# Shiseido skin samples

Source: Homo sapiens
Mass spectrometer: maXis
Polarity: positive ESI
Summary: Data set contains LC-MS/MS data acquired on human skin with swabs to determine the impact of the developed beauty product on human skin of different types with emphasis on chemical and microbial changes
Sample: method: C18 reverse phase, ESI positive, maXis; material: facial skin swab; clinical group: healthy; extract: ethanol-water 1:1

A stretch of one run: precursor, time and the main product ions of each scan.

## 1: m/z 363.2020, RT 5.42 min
TALL [above 30% of base peak]: m/z 363.203
MEDIUM [10-30%]: m/z 233.102,199.166,189.079
SHORT [below 10%]: m/z 351.131,286.137,255.117,211.093,200.170,167.063

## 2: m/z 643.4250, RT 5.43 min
TALL [above 30% of base peak]: m/z 199.169
MEDIUM [10-30%]: m/z 643.425,200.173,133.085
SHORT [below 10%]: m/z 283.175,243.194,189.112,177.112,145.086,101.059

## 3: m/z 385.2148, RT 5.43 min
TALL [above 30% of base peak]: m/z 385.215
MEDIUM [10-30%]: m/z 277.136,233.103,199.168,155.140
SHORT [below 10%]: m/z 364.147,289.110,255.120,211.092,189.082

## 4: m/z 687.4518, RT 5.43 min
TALL [above 30% of base peak]: m/z 687.451,199.169
MEDIUM [10-30%]: m/z 200.170
SHORT [below 10%]: m/z 638.349,621.377,328.206,278.101,239.152,177.114,133.085

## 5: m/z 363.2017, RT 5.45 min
TALL [above 30% of base peak]: m/z 363.201
MEDIUM [10-30%]: m/z 361.236,360.145,345.946,277.092,275.137,233.114,233.074,199.172,189.079

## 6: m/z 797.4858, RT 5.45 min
TALL [above 30% of base peak]: m/z 797.487
SHORT [below 10%]: m/z 704.344,699.969,697.090,581.115,570.346,557.081,431.316,343.100,200.171

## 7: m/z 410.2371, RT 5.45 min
TALL [above 30% of base peak]: m/z 410.241,408.237,391.140,373.142,199.174
MEDIUM [10-30%]: m/z 392.144,273.170,235.067,214.997,95.093

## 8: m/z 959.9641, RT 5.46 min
TALL [above 30% of base peak]: m/z 959.961
MEDIUM [10-30%]: m/z 957.987,948.741,882.177,736.057,600.280,554.811,481.264,429.079,289.994

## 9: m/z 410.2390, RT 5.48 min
TALL [above 30% of base peak]: m/z 407.236,391.150,376.919,343.996,326.338,271.907,266.826,131.079,125.096,83.085

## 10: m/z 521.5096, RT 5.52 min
TALL [above 30% of base peak]: m/z 516.507,507.499,498.505,451.490,103.071
MEDIUM [10-30%]: m/z 519.004,508.022,255.876,205.146,117.090

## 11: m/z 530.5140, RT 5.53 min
TALL [above 30% of base peak]: m/z 528.324,527.326,519.005,510.020,508.192,508.000,507.497,251.057,186.131,147.103

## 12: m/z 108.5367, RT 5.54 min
TALL [above 30% of base peak]: m/z 98.513,90.525
MEDIUM [10-30%]: m/z 99.531,98.292,90.547,79.018
SHORT [below 10%]: m/z 98.745,97.595,97.576
